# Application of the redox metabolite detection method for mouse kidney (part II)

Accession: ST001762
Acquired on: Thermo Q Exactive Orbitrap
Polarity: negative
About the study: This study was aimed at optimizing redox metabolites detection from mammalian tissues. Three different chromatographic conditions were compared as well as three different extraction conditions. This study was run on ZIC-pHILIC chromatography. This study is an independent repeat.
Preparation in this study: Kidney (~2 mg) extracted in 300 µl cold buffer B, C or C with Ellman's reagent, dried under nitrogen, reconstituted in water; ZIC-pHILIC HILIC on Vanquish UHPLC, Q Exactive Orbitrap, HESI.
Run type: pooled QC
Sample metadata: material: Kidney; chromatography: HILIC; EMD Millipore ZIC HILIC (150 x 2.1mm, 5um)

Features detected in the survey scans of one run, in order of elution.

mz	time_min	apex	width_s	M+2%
306.985	1.97	6.4e5	13	-
255.247	1.97	2.5e5	3	-
213.186	1.97	2.1e5	12	-
280.059	1.97	1.9e5	6	-
244.138	1.97	1.7e5	7	-
299.202	1.97	1.6e5	8	-
349.978	1.97	1.4e5	4	-
265.217	1.97	1.3e5	6	-
211.170	1.97	1.2e5	7	-
273.477	1.97	1.2e5	5	-
96.985	1.97	1.1e5	7	-
279.249	1.97	1.0e5	3	-
268.236	1.97	8.9e4	7	-
269.212	1.99	1.8e5	10	-
393.022	1.99	1.8e5	9	-
348.149	1.99	1.2e5	7	-
643.291	1.99	7.4e5	13	11
547.963	1.99	6.8e5	9	35
524.299	1.99	6.5e5	13	-
239.060	1.99	5.5e5	10	-
197.155	1.99	5.4e5	9	-
385.223	1.99	4.3e5	8	-
621.307	1.99	4.2e5	12	-
314.951	1.99	3.4e5	7	-
169.992	1.99	3.4e5	15	-
152.989	1.99	2.7e5	10	-
568.269	1.99	2.2e5	10	-
195.139	1.99	2.1e5	9	-
552.272	1.99	2.0e5	12	-
496.268	1.99	1.9e5	12	-
316.949	1.99	1.9e5	6	-
343.260	1.99	1.8e5	9	-
254.176	1.99	1.7e5	9	-
597.305	1.99	1.7e5	10	-
608.357	1.99	1.7e5	3	-
354.102	1.99	1.6e5	8	-
528.273	1.99	1.5e5	10	-
812.541	1.99	1.4e5	6	-
313.239	1.99	1.3e5	9	-
221.155	1.99	1.1e5	9	-
263.129	1.99	1.1e5	6	-
267.196	1.99	1.1e5	6	-
350.985	1.99	1.1e5	3	-
160.949	1.99	1.1e5	12	-
361.239	1.99	8.2e4	6	-
377.070	1.99	7.7e4	6	-
566.347	1.99	7.6e4	15	-
544.268	2.01	3.8e5	13	-
240.161	2.02	4.1e5	6	-
616.474	2.02	3.1e5	39	-
765.572	2.02	2.9e5	34	-
371.208	2.02	2.8e5	9	-
462.299	2.02	2.6e5	16	-
241.181	2.02	2.3e5	10	-
228.160	2.02	2.3e5	8	-
595.290	2.02	2.3e5	10	-
886.558	2.02	2.1e5	6	-
213.150	2.02	1.9e5	12	-
855.595	2.02	1.8e5	9	-
274.002	2.02	1.5e5	11	-
288.127	2.02	1.4e5	8	-
848.605	2.02	1.2e5	31	-
643.319	2.02	9.7e4	7	-
215.165	2.02	9.5e4	17	-
456.973	2.02	9.4e4	6	-
331.142	2.02	9.1e4	7	-
296.187	2.02	8.9e4	4	-
269.139	2.02	8.8e4	6	-
376.252	2.02	7.8e4	3	-
258.008	2.04	7.5e5	8	-
369.220	2.04	8.7e4	9	-
183.139	2.04	2.9e5	7	-
238.145	2.04	2.2e5	10	-
185.118	2.04	2.1e5	32	-
270.171	2.04	2.1e5	8	-
261.646	2.04	1.5e5	3	-
266.140	2.04	1.5e5	8	-
253.144	2.04	1.4e5	10	-
272.187	2.04	1.1e5	9	-
213.006	2.04	1.1e5	12	-
116.929	2.04	1.1e5	42	-
307.081	2.04	1.0e5	6	-
607.345	2.04	9.9e4	13	-
851.569	2.04	9.6e4	6	-
602.310	2.04	9.0e4	12	-
252.160	2.04	8.3e4	13	-
482.289	2.04	7.6e4	10	-
261.007	2.06	2.5e5	9	-
185.155	2.07	7.5e5	12	-
329.191	2.07	4.9e5	9	-
213.103	2.07	4.2e5	10	-
427.213	2.07	1.9e5	10	-
181.123	2.07	1.3e5	7	-
135.030	2.07	1.3e5	26	-
508.327	2.07	1.2e5	12	-
598.373	2.07	1.2e5	13	-
825.552	2.07	1.2e5	15	-
225.150	2.07	1.1e5	12	-
481.236	2.07	1.1e5	13	-
96.287	2.07	9.3e4	13	-
